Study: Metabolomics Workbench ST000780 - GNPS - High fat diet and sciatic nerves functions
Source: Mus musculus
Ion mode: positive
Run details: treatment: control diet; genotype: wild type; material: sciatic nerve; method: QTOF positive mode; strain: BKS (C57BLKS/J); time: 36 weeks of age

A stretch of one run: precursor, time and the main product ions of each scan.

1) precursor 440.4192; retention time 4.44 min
mass_to_charge <- c(59.0632, 100.1137, 133.0844, 135.1149, 149.0226, 156.1003, 180.9808, 215.9509, 241.1579, 320.0102, 352.3604, 369.3866, 381.2609, 381.2935, 387.3518, 405.2932, 405.3077, 423.2782, 423.3343, 423.4321, 440.4189)
height <- c(1000, 222, 61, 44, 37, 66, 45, 66, 47, 40, 42, 43, 117, 260, 59, 30, 53, 46, 108, 166, 839)

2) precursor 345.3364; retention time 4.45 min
mass_to_charge <- c(59.0632, 104.9923, 181.0155, 199.0301, 215.0259, 262.9794, 328.0822, 345.3408)
height <- c(163, 35, 125, 143, 99, 246, 1000, 31)

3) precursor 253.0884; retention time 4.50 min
mass_to_charge <- c(59.0633, 116.9685, 134.9792, 195.0361, 253.0893)
height <- c(406, 672, 54, 1000, 97)

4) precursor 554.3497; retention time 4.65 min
mass_to_charge <- c(217.0178, 355.0697, 360.3192, 371.0975, 436.3150, 554.3494)
height <- c(1000, 50, 42, 59, 33, 231)

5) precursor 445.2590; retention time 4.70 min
mass_to_charge <- c(164.9867, 179.0012, 195.0383, 247.0638, 261.0792, 427.2502, 445.2554)
height <- c(75, 141, 39, 86, 32, 1000, 199)

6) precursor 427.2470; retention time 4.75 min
mass_to_charge <- c(89.0789, 100.1129, 164.9869, 175.0082, 179.0025, 194.9912, 195.0057, 247.0641, 323.0197, 355.8854, 410.4089, 427.2512)
height <- c(18, 25, 215, 33, 158, 48, 18, 45, 68, 12, 13, 1000)

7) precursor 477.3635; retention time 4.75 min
mass_to_charge <- c(59.0637, 477.3592)
height <- c(1000, 474)

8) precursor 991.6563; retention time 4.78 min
mass_to_charge <- c(59.0633, 369.3928, 370.3671, 371.2668, 371.3348, 371.3644, 621.2938, 621.3117, 622.3159, 643.2971, 721.3710, 721.4109, 906.4784, 931.5253, 991.6567)
height <- c(26, 8, 158, 25, 25, 88, 43, 154, 229, 43, 23, 11, 13, 78, 1000)

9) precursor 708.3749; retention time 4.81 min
mass_to_charge <- c(88.0770, 509.1846, 565.2451, 621.3084, 706.1064, 708.3761)
height <- c(127, 19, 18, 166, 8, 1000)

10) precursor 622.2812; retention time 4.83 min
mass_to_charge <- c(215.1434, 216.1474, 223.0532, 224.0551, 271.2057, 272.2088, 279.1146, 280.1175, 335.1764, 336.1786, 397.0581, 398.0628, 433.1554, 434.1548, 453.1200, 454.1237, 509.1831, 510.1866, 565.2424, 566.2482)
height <- c(45, 38, 177, 93, 84, 108, 159, 124, 115, 161, 41, 44, 49, 59, 162, 291, 349, 1000, 114, 728)

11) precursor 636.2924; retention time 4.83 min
mass_to_charge <- c(223.0542, 280.1114, 335.1728, 397.0684, 434.1689, 453.1113, 509.1838, 510.1868, 619.5042, 621.3146)
height <- c(248, 185, 51, 221, 115, 236, 312, 1000, 275, 276)

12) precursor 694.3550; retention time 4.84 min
mass_to_charge <- c(74.0974, 335.1838, 453.1485, 509.1859, 565.2293, 565.2623, 579.5281, 621.3098, 694.3558)
height <- c(48, 77, 67, 193, 105, 50, 412, 1000, 314)

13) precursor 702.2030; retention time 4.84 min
mass_to_charge <- c(73.0493, 207.0340, 221.0806, 223.0642, 266.9990, 281.0519, 297.0831, 315.0962, 341.0148, 355.0709, 355.0997, 371.0993, 429.0870, 445.1165, 503.1161, 519.1402, 643.2905, 644.2973, 651.1520, 667.1722, 702.2109)
height <- c(24, 31, 29, 133, 121, 205, 112, 23, 210, 483, 30, 571, 488, 453, 34, 84, 577, 413, 44, 141, 1000)

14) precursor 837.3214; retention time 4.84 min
mass_to_charge <- c(217.0169, 643.2896, 837.3138)
height <- c(207, 1000, 875)

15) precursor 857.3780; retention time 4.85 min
mass_to_charge <- c(195.0361, 237.0825, 672.5023, 857.3761)
height <- c(202, 1000, 294, 396)

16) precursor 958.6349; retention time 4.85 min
mass_to_charge <- c(509.1800, 565.2443, 621.3075, 958.6332)
height <- c(101, 105, 1000, 430)

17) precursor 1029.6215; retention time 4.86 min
mass_to_charge <- c(621.3046, 622.3116, 627.3163, 638.3363, 643.2880, 1029.6222)
height <- c(134, 184, 43, 38, 1000, 545)

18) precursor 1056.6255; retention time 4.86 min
mass_to_charge <- c(509.1813, 565.2422, 621.3060, 638.3330, 1056.6367)
height <- c(44, 72, 1000, 312, 139)

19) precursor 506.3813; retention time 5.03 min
mass_to_charge <- c(59.0620, 70.0728, 88.0768, 100.1141, 116.9718, 312.3276, 446.3549, 471.4142, 489.3203)
height <- c(35, 38, 1000, 47, 36, 74, 57, 160, 44)

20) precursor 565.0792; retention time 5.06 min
mass_to_charge <- c(195.0351, 310.9941, 329.0065, 371.0527, 565.0799)
height <- c(242, 37, 114, 1000, 91)

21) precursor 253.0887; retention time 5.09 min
mass_to_charge <- c(59.0631, 116.9685, 134.9783, 195.0364, 253.0903)
height <- c(382, 653, 58, 1000, 101)

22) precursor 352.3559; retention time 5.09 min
mass_to_charge <- c(57.0717, 59.0674, 69.0774, 86.0625, 125.1051, 143.0847, 146.8792, 148.8891, 195.0412, 232.9834, 250.9939, 265.2539, 279.1104, 293.0049, 317.3156, 335.2875, 335.3278, 352.3556)
height <- c(20, 30, 26, 29, 17, 28, 84, 98, 108, 447, 83, 38, 26, 117, 48, 127, 220, 1000)

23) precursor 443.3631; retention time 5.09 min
mass_to_charge <- c(86.0631, 95.0837, 102.0401, 116.9716, 132.0461, 149.0751, 198.9574, 257.0006, 338.9750, 339.0036, 366.3390, 425.3674, 443.3648)
height <- c(19, 20, 47, 29, 35, 46, 38, 11, 50, 38, 150, 56, 1000)

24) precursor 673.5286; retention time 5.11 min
mass_to_charge <- c(149.0773, 184.0750, 195.0379, 196.0410, 211.1487, 262.1325, 336.2496, 366.3321, 367.3201, 367.3482, 396.2846, 397.2969, 415.2823, 432.3109, 433.3138, 433.3336, 443.3647, 443.3840, 444.3667, 444.3984, 553.2858, 555.4208, 556.4211, 573.4305, 574.4447, 656.4736)
height <- c(76, 62, 147, 55, 38, 32, 60, 132, 38, 174, 39, 79, 94, 201, 191, 109, 373, 124, 1000, 42, 46, 201, 713, 212, 461, 101)

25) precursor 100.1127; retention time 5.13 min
mass_to_charge <- c(53.0412, 55.0572, 83.0874, 100.1144)
height <- c(56, 1000, 726, 530)

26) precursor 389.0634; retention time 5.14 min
mass_to_charge <- c(116.9682, 134.9786, 195.0356, 371.0528, 389.0643)
height <- c(289, 39, 1000, 174, 55)

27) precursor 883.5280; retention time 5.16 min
mass_to_charge <- c(313.2728, 623.4973, 698.5209, 823.4559, 883.5234)
height <- c(51, 902, 418, 34, 1000)

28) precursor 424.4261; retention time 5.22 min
mass_to_charge <- c(59.0623, 133.0874, 149.0257, 230.2584, 239.1504, 279.0958, 406.2735, 407.2513, 407.2812, 407.3254, 407.3438, 424.4235)
height <- c(999, 33, 69, 43, 194, 63, 38, 57, 76, 248, 95, 1000)

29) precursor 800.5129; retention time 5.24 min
mass_to_charge <- c(184.0715, 280.2575, 281.2762, 285.2431, 313.2760, 431.1737, 523.4304, 523.4706, 540.5383, 541.4812, 541.5147, 558.5139, 606.4520, 685.5918, 703.5942, 720.5552, 742.5355, 782.5334, 782.5511, 783.6116, 800.5056)
height <- c(109, 33, 100, 392, 464, 103, 53, 1000, 46, 333, 92, 31, 97, 69, 87, 588, 36, 37, 55, 37, 129)

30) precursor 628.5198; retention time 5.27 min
mass_to_charge <- c(59.0614, 116.9679, 133.0947, 195.0346, 223.0663, 267.0002, 271.2085, 281.0483, 281.2254, 307.2477, 325.2603, 335.2353, 341.0294, 353.2357, 353.2480, 355.0637, 355.2101, 369.3541, 370.2780, 371.1093, 388.2865, 415.2460, 445.1390, 496.4064, 498.4046, 611.5023, 621.0162, 628.5246)
height <- c(22, 42, 73, 409, 31, 57, 104, 35, 71, 25, 76, 199, 39, 26, 185, 206, 53, 40, 406, 221, 574, 172, 170, 23, 196, 52, 70, 1000)

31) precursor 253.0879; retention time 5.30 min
mass_to_charge <- c(59.0630, 116.9687, 134.9787, 195.0362, 253.0885)
height <- c(395, 667, 51, 1000, 102)

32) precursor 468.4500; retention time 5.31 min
mass_to_charge <- c(59.0626, 133.0898, 180.1995, 283.1628, 283.1835, 381.3101, 381.3460, 451.3738, 468.4522)
height <- c(949, 32, 31, 58, 62, 111, 33, 97, 1000)

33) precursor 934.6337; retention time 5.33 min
mass_to_charge <- c(415.1748, 471.2366, 527.2993, 563.2245, 581.2366, 583.3626, 619.2881, 637.2982, 639.4224, 675.3503, 693.3604, 731.4124, 749.4223, 787.4727, 805.4838, 843.5360, 861.5471, 899.5962, 917.6101, 934.6334)
height <- c(109, 141, 221, 71, 141, 55, 83, 194, 56, 125, 276, 187, 407, 49, 141, 36, 53, 30, 14, 1000)

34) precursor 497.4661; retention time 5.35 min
mass_to_charge <- c(59.0626, 62.0619, 84.0840, 88.0784, 100.1146, 130.0860, 185.0858, 195.0401, 283.1632, 283.1804, 284.1740, 372.9620, 409.4148, 410.4044, 434.4376, 480.4544, 497.4675)
height <- c(9, 10, 49, 102, 25, 42, 33, 26, 41, 41, 21, 12, 50, 245, 38, 27, 1000)

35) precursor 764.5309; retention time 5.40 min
mass_to_charge <- c(184.0728, 575.4999, 579.5171, 579.5319, 706.5536, 747.5172)
height <- c(42, 1000, 35, 35, 32, 117)

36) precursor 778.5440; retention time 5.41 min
mass_to_charge <- c(184.0733, 185.0782, 678.4988, 678.5296, 679.5083, 720.5556, 720.5760, 720.6171, 778.5328)
height <- c(206, 14, 16, 9, 158, 11, 10, 9, 1000)

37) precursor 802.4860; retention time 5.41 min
mass_to_charge <- c(184.0732, 590.4487, 608.4624, 802.4950)
height <- c(93, 48, 1000, 301)

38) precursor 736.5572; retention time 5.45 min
mass_to_charge <- c(184.0734, 595.4708, 678.5038, 736.5463)
height <- c(204, 70, 1000, 311)

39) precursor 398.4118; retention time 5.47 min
mass_to_charge <- c(59.0625, 100.1129, 149.0242, 303.9719, 338.9801, 340.3529, 363.3209, 381.2100, 381.3699, 398.4066)
height <- c(1000, 35, 42, 30, 48, 92, 33, 59, 101, 275)

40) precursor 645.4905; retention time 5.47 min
mass_to_charge <- c(59.0631, 151.0722, 195.0392, 253.0927, 257.2137, 261.1268, 279.1550, 328.2874, 380.3618, 457.3816, 514.4106, 515.4234, 515.4508, 524.9845, 569.4327, 587.4254, 587.4496, 610.4906, 627.4589, 645.4951)
height <- c(83, 14, 7, 16, 16, 8, 17, 9, 37, 191, 41, 157, 38, 35, 79, 46, 37, 6, 57, 1000)
